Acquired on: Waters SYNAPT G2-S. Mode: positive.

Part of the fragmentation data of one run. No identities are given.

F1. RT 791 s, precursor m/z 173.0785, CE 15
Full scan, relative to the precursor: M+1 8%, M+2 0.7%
100.9350 (22); 106.0659 (30); 117.0587 (22); 121.0106 (21); 129.0658 (28); 131.0759 (22); 146.0846 (28); 149.0208 (49); 149.1102 (52); 158.0989 (45); 159.1058 (36); 160.0997 (40); 169.1001 (100)

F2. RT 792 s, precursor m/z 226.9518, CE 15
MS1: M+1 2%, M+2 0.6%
105.0429 (100); 109.0628 (89); 123.0809 (47); 124.0884 (33); 133.0642 (64); 136.0863 (47); 143.0600 (73); 156.0552 (33); 161.0967 (51); 162.0885 (47); 172.0895 (96); 184.2085 (42); 187.1290 (42); 201.0345 (71); 213.1131 (42)

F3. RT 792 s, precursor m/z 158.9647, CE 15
117.0453 (31); 120.0667 (25); 121.0767 (25); 131.0561 (100); 144.0734 (27); 145.0829 (25); 146.0610 (41); 146.0925 (66); 147.0743 (25)

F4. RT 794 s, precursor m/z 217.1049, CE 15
103.9010 (72); 106.9912 (83); 116.0440 (72); 120.0016 (49); 138.8641 (63); 139.9300 (65); 140.9302 (54); 147.0768 (70); 150.9729 (52); 152.0509 (91); 158.9263 (59); 167.2182 (50); 167.8613 (76); 181.0404 (69); 182.0695 (54); 182.9398 (100); 189.8021 (70); 200.1342 (94)

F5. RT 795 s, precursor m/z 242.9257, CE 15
107.0608 (93); 110.0848 (35); 131.0732 (65); 134.0682 (37); 141.0655 (58); 146.0710 (72); 148.0859 (37); 160.0886 (37); 166.8063 (67); 184.8890 (35); 185.8179 (100); 187.1100 (93); 200.1096 (56); 202.0497 (67); 204.1180 (56); 204.1396 (63); 208.1723 (91); 221.7863 (67)

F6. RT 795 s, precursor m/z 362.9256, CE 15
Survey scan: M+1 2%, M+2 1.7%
105.0337 (68); 123.0786 (59); 128.9526 (57); 158.9630 (100); 175.0820 (41); 180.0965 (46); 185.8864 (54); 226.9548 (51); 259.0965 (54); 266.0889 (95); 319.8712 (62); 321.0179 (51); 323.1209 (97); 323.2222 (70); 324.2468 (49); 346.1657 (65); 360.8885 (70)

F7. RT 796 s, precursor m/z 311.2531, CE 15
103.0126 (45); 107.9678 (27); 108.0680 (36); 148.0867 (85); 180.9439 (23); 185.8900 (32); 189.1142 (51); 190.0925 (58); 193.0588 (29); 230.1383 (100); 235.1040 (33); 250.1078 (39); 254.1404 (89); 255.1412 (55); 268.2678 (58); 269.1205 (45); 279.1870 (35); 297.3154 (39)

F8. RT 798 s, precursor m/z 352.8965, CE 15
103.0761 (9); 124.0893 (11); 125.0900 (20); 131.0702 (8); 135.0063 (12); 148.0861 (21); 148.0921 (11); 149.0695 (7); 213.1136 (10); 215.0970 (14); 229.1172 (10); 230.1407 (100); 230.2100 (8); 231.1366 (9); 231.1427 (15); 253.1101 (9); 312.0464 (8); 314.2186 (7)

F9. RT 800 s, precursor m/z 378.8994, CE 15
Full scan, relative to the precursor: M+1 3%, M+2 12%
107.9655 (52); 136.0865 (48); 174.9395 (100); 188.9931 (48); 196.0803 (41); 199.1223 (48); 226.0474 (52); 237.1190 (61); 238.1269 (41); 272.1481 (80); 289.8412 (61); 295.1714 (48); 321.1687 (50); 322.6884 (43); 325.7733 (50); 337.1895 (87); 339.1468 (50); 346.8787 (43)

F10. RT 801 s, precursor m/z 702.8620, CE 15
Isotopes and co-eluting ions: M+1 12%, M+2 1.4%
174.9353 (40); 203.9866 (40); 220.9376 (46); 226.9522 (100); 354.9307 (45); 360.8675 (81); 362.9261 (51); 378.8057 (51); 423.7687 (48); 435.8114 (49); 456.9822 (40); 498.2588 (52); 552.8225 (64); 578.9055 (40); 604.7803 (42); 644.6320 (51); 650.0818 (46); 687.0298 (60)

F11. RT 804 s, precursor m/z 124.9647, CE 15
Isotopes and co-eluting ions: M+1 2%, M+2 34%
116.1492 (42); 116.9661 (100)

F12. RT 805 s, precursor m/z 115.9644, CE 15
107.9430 (100)

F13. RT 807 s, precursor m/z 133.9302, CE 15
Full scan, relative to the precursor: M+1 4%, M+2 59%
101.3689 (84); 104.0339 (62); 106.0667 (100)

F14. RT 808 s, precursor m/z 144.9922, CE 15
103.9536 (75); 109.9660 (100)

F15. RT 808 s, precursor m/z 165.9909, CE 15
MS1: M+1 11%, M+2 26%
102.0183 (100); 105.4767 (49); 108.9599 (54); 124.9637 (40)

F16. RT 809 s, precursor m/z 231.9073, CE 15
107.9280 (37); 129.8791 (29); 150.9166 (100); 150.9348 (49); 150.9399 (10); 160.8664 (25); 187.9818 (29); 203.0439 (18)

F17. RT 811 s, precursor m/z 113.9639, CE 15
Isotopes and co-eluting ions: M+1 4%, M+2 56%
101.9457 (65); 104.9955 (81); 107.9782 (70); 108.0520 (100); 112.0671 (87)

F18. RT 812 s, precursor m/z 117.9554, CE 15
102.1946 (100)

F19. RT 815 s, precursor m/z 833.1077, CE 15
237.2502 (46); 375.2993 (37); 427.3345 (37); 444.4774 (63); 458.4561 (100); 471.3401 (45); 488.8116 (67); 509.2706 (52); 517.7313 (94); 518.9639 (46); 554.1110 (85); 566.2172 (39); 588.3801 (64); 660.8978 (37); 676.1452 (51); 703.7557 (61); 751.6285 (45); 757.0067 (46)

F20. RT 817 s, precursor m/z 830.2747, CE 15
112.1540 (33); 154.0519 (49); 173.0933 (51); 180.1121 (43); 230.1074 (35); 283.1461 (80); 345.1429 (75); 422.2536 (37); 447.8993 (33); 466.7693 (45); 493.6506 (45); 602.2621 (39); 608.6258 (88); 618.9888 (84); 658.1237 (41); 690.6211 (43); 706.5914 (35); 748.4087 (100)

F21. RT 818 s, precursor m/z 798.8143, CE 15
137.9079 (47); 164.0408 (34); 212.1374 (40); 295.1785 (49); 424.1511 (72); 458.2207 (57); 463.9199 (40); 465.7806 (89); 475.9521 (47); 478.2398 (47); 490.7493 (55); 555.6640 (70); 565.0282 (45); 602.3276 (100); 616.0548 (57); 629.3250 (55); 692.0920 (38); 726.5845 (38)

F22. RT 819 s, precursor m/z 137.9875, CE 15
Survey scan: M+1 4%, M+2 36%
100.1613 (22); 100.9560 (39); 111.6667 (23); 112.7734 (41); 114.6776 (25); 117.0554 (19); 117.3210 (33); 117.3711 (19); 117.4472 (100); 125.6989 (19); 126.7695 (57); 129.7247 (33); 131.1957 (20); 131.2527 (28); 131.2726 (24); 131.4105 (25); 135.8052 (35); 136.4135 (20)

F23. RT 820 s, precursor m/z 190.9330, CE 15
104.9578 (83); 105.9607 (34); 112.0354 (95); 130.9083 (37); 132.9011 (95); 133.8975 (44); 133.9255 (59); 135.0441 (100); 139.9257 (41); 143.8583 (44); 149.8867 (80); 154.0201 (98); 165.0613 (59); 176.8981 (37)

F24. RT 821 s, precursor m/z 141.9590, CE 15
104.9544 (100)

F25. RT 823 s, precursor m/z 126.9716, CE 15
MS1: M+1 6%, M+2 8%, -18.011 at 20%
104.7760 (100)

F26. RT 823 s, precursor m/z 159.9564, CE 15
118.2689 (100)

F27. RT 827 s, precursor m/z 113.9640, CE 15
101.3871 (78); 105.7223 (100); 107.8748 (96)

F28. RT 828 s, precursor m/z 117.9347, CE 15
117.1592 (100); 118.0679 (50)

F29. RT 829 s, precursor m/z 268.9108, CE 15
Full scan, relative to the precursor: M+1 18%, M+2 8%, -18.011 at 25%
134.0189 (83); 134.1403 (54); 137.9642 (62); 140.9168 (56); 149.9099 (62); 152.9128 (77); 155.0610 (62); 161.8856 (52); 166.9353 (94); 167.9137 (75); 168.9233 (75); 171.9393 (69); 174.8987 (48); 185.8827 (50); 191.9278 (58); 200.0808 (58); 209.9416 (100); 215.1673 (62)

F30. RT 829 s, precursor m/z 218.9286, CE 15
100.9329 (18); 102.9275 (21); 114.9492 (25); 114.9762 (12); 120.9181 (12); 132.9004 (15); 133.9124 (17); 136.9291 (22); 172.9120 (11); 172.9439 (100); 206.8705 (11)

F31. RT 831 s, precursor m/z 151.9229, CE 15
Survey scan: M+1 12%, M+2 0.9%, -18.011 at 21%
110.0551 (15); 111.0324 (18); 112.8961 (19); 113.9603 (21); 113.9647 (100)

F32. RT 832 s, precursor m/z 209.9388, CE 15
101.9421 (19); 113.9644 (23); 122.9501 (38); 122.9711 (76); 132.8979 (68); 132.9039 (100); 147.0638 (76); 149.9053 (32); 150.9125 (99); 151.9099 (23); 152.9038 (28); 160.8610 (27); 164.0788 (28); 168.9164 (32); 169.9021 (28); 172.9252 (19); 187.8530 (27)

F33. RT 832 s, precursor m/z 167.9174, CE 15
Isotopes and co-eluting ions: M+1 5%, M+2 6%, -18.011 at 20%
112.9558 (100); 132.9079 (22); 143.0824 (43); 152.0080 (44)

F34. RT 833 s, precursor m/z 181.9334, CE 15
100.9552 (66); 124.0528 (82); 124.1639 (59); 139.9893 (100); 140.0385 (93); 152.9367 (86)

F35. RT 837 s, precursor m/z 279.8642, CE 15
103.9589 (32); 128.8725 (30); 135.9115 (61); 166.9331 (49); 168.0809 (37); 171.9269 (35); 177.8603 (62); 180.9199 (41); 182.8584 (50); 182.9371 (55); 184.8624 (29); 190.0524 (39); 201.0472 (100); 207.1053 (30); 207.8777 (41); 209.1176 (34); 220.8802 (32); 235.8720 (37)

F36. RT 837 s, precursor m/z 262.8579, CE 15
133.9131 (100); 145.8598 (19); 148.9189 (10); 151.9194 (43); 152.9220 (13); 153.9203 (10); 169.8608 (9); 177.9725 (25); 178.9089 (16); 178.9214 (12); 182.9334 (26); 185.9110 (9); 187.8339 (9); 204.0148 (20); 204.8997 (24); 208.8991 (17); 208.9152 (16)

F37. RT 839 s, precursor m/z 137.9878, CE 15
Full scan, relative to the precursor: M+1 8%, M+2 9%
109.1842 (100)

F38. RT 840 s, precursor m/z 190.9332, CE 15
115.0078 (71); 116.9315 (54); 132.9031 (68); 133.8976 (54); 134.0361 (75); 135.1052 (50); 150.9141 (54); 163.0861 (93); 165.9048 (50); 168.9263 (78); 171.9365 (100)

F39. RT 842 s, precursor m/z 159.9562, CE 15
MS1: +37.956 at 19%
101.9177 (58); 105.0342 (100); 109.0068 (62); 124.1039 (59); 144.0524 (73); 150.9024 (49)

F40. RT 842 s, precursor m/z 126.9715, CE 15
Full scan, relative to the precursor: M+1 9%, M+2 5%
105.7990 (100)

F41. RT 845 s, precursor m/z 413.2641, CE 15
146.9740 (65); 164.9199 (56); 171.8592 (57); 188.8552 (78); 231.0934 (76); 249.8319 (59); 250.8599 (70); 256.8131 (51); 264.7967 (59); 266.7992 (54); 295.8555 (97); 315.8043 (54); 317.7923 (57); 318.3098 (73); 323.7720 (100); 339.8287 (100); 373.8195 (51); 378.2861 (51)

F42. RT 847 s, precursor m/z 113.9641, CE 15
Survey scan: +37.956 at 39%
103.2278 (100); 104.0679 (45)

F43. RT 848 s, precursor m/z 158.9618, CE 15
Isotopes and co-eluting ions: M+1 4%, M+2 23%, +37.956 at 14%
139.2710 (100)

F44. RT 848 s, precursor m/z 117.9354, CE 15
118.0871 (100)

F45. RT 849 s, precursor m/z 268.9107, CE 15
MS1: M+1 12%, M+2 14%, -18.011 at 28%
144.8668 (33); 148.9205 (31); 149.9056 (16); 150.9939 (12); 154.0832 (16); 166.9337 (100); 166.9379 (38); 167.9203 (16); 172.8585 (25); 183.8372 (16); 184.9492 (13); 192.8679 (15); 192.9157 (23); 194.9128 (18); 197.8256 (20); 210.8771 (16); 210.8906 (15); 229.8261 (24)

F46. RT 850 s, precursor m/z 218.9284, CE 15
105.1319 (56); 122.9285 (48); 128.1024 (46); 133.9153 (56); 136.8244 (78); 136.9343 (46); 143.0706 (49); 149.1049 (73); 159.0287 (61); 159.1245 (39); 160.8247 (83); 162.0297 (46); 172.8935 (46); 175.0679 (51); 188.8070 (59); 205.1135 (100); 206.0795 (41); 215.8188 (49)

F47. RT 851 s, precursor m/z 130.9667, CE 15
104.0529 (100); 122.7178 (67)

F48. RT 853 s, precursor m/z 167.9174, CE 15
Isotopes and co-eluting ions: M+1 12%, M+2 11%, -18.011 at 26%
114.9592 (100); 152.0648 (90)

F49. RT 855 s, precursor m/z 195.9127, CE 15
116.9320 (65); 118.0119 (38); 118.9221 (77); 121.8465 (45); 121.8746 (70); 124.9162 (42); 132.9055 (74); 136.8985 (42); 142.9513 (38); 145.9660 (35); 158.1176 (50); 182.1194 (100); 183.9969 (75); 187.8064 (38); 187.9086 (45); 192.8724 (40)

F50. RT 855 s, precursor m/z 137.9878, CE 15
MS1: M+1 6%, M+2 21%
114.9719 (39); 118.9202 (74); 131.8152 (100)

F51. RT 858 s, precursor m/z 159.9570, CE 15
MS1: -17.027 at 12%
101.9433 (84); 101.9576 (45); 108.8486 (49); 117.0012 (71); 122.8923 (62); 123.0982 (94); 136.1793 (49); 144.0552 (100)

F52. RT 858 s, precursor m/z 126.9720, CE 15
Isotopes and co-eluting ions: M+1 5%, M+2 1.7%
102.5259 (100); 116.1334 (50)

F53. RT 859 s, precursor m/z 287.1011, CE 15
132.9006 (14); 150.9080 (15); 167.9196 (17); 169.0120 (22); 172.8647 (24); 174.9011 (16); 182.9391 (15); 189.8685 (14); 205.1079 (22); 209.8598 (17); 209.8719 (100); 210.1023 (18); 210.8716 (31); 210.8773 (44); 212.8749 (16); 225.8738 (14); 229.8687 (25); 250.8969 (17)

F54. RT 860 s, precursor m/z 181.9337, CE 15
131.2923 (100); 151.0314 (71); 156.0440 (81)

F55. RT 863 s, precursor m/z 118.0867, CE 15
118.0872 (56); 118.0914 (100)

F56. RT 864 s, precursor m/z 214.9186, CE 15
116.9309 (45); 118.9216 (100); 126.9740 (49); 132.9040 (39); 157.0422 (39); 158.9033 (36); 182.9843 (43); 186.9306 (30); 203.1414 (39)

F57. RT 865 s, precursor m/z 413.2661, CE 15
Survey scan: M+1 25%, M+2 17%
173.8834 (37); 192.8648 (50); 203.1855 (54); 204.8400 (52); 205.8667 (50); 249.8393 (91); 252.1379 (48); 263.7698 (100); 266.7943 (46); 267.8368 (43); 284.7964 (41); 295.8856 (57); 297.8742 (67); 304.7588 (54); 314.3126 (43); 336.9241 (46); 354.2027 (41); 356.7372 (76)

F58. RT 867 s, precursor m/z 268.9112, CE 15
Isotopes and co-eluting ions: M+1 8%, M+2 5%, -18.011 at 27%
112.9008 (42); 161.8750 (42); 167.0777 (40); 167.8715 (38); 174.9016 (56); 187.8872 (38); 191.9159 (44); 192.8739 (53); 198.9294 (47); 206.0115 (58); 208.8831 (42); 210.8841 (100); 213.1890 (64); 230.9580 (87); 231.1517 (87); 233.8587 (42); 251.0712 (38); 255.7836 (58)

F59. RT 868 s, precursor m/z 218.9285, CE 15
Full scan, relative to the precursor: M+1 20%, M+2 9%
114.9572 (18); 118.8804 (17); 118.9200 (100); 136.9290 (34); 136.9340 (25); 137.1810 (23); 148.9010 (60); 151.9235 (41); 157.9715 (34); 161.0714 (40); 174.1041 (19)

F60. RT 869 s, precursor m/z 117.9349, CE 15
101.0999 (100); 106.6684 (57); 108.5229 (57); 113.1823 (51)

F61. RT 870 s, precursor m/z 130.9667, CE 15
106.0667 (100); 125.5932 (91)

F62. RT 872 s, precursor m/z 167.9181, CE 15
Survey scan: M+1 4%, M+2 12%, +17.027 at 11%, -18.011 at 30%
107.9498 (100); 112.9885 (60); 130.9662 (56)

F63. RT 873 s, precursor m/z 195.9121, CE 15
108.9608 (35); 108.9786 (29); 112.9649 (32); 113.9415 (25); 118.9197 (34); 118.9243 (34); 120.9519 (35); 130.1560 (34); 135.9767 (30); 136.9332 (50); 138.9641 (28); 140.9207 (63); 140.9587 (100); 146.8491 (45); 156.9786 (27); 172.8405 (30); 178.8991 (42); 188.8027 (37)

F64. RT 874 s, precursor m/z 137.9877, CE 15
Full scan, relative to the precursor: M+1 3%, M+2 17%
103.2071 (31); 114.0874 (28); 114.1399 (100)

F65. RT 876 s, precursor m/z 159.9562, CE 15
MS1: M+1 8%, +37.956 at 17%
104.2473 (26); 126.9842 (18); 156.5989 (100)

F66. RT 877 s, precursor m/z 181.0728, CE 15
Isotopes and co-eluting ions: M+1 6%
114.0457 (37); 121.9087 (51); 126.0300 (75); 128.0910 (41); 132.8566 (100); 136.9060 (58); 138.9861 (90); 153.0494 (66); 154.0882 (41); 164.2103 (37); 166.0819 (41)

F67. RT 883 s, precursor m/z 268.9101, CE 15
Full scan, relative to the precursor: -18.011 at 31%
112.9020 (32); 113.8692 (26); 120.9575 (51); 124.8794 (31); 132.9056 (28); 148.9222 (52); 150.9174 (100); 151.9809 (65); 152.8579 (54); 166.9336 (35); 172.8614 (60); 184.0853 (79); 184.9431 (28); 192.8728 (37); 192.9120 (53); 212.8889 (30); 236.8810 (28); 262.8050 (35)

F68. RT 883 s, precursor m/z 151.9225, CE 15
135.2896 (100)

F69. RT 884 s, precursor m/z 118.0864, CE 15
118.0862 (100)

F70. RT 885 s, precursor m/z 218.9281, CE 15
116.9781 (53); 118.9220 (100); 127.8825 (71); 133.9098 (33); 134.9161 (40); 136.9326 (38); 141.9448 (67); 144.9294 (38); 151.9191 (33); 172.8635 (33); 184.9836 (38); 201.8112 (33)

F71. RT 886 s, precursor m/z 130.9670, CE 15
118.0541 (94); 126.1637 (100)

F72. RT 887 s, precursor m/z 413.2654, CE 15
180.8962 (94); 246.2380 (57); 248.8231 (69); 249.8353 (91); 249.8986 (49); 260.8747 (100); 308.9695 (86); 312.8243 (80); 329.8481 (43); 329.9752 (66); 335.1989 (46); 339.8355 (71); 340.7141 (46); 345.3112 (66); 355.7352 (57); 365.1860 (66); 368.1411 (66); 369.8327 (74)

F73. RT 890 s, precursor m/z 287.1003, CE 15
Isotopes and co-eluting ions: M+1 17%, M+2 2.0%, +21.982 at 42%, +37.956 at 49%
105.0690 (23); 132.9043 (58); 148.9209 (23); 167.9173 (42); 173.9146 (22); 182.8584 (31); 193.8737 (22); 204.8873 (22); 209.8658 (29); 209.8730 (100); 209.8781 (23); 210.8671 (26); 210.8759 (33); 211.8749 (26); 227.8902 (37); 230.8807 (23); 245.8980 (22); 266.8074 (52)

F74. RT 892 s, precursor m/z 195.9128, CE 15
113.9646 (84); 120.9518 (100); 121.0970 (35); 134.9297 (49); 135.0084 (81); 138.9519 (70); 138.9612 (89); 138.9672 (58); 142.0841 (47); 142.9292 (60); 144.9800 (67); 153.0434 (72); 163.9919 (49); 166.8738 (63); 179.0029 (65); 190.1456 (37)

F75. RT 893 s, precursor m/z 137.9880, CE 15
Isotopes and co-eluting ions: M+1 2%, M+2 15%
101.4204 (39); 103.4894 (32); 105.9404 (32); 113.4219 (100); 116.0298 (24); 136.0788 (55)

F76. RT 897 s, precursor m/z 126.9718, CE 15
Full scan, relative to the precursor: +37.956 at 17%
127.0405 (100)

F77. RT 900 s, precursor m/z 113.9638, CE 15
113.9625 (100)
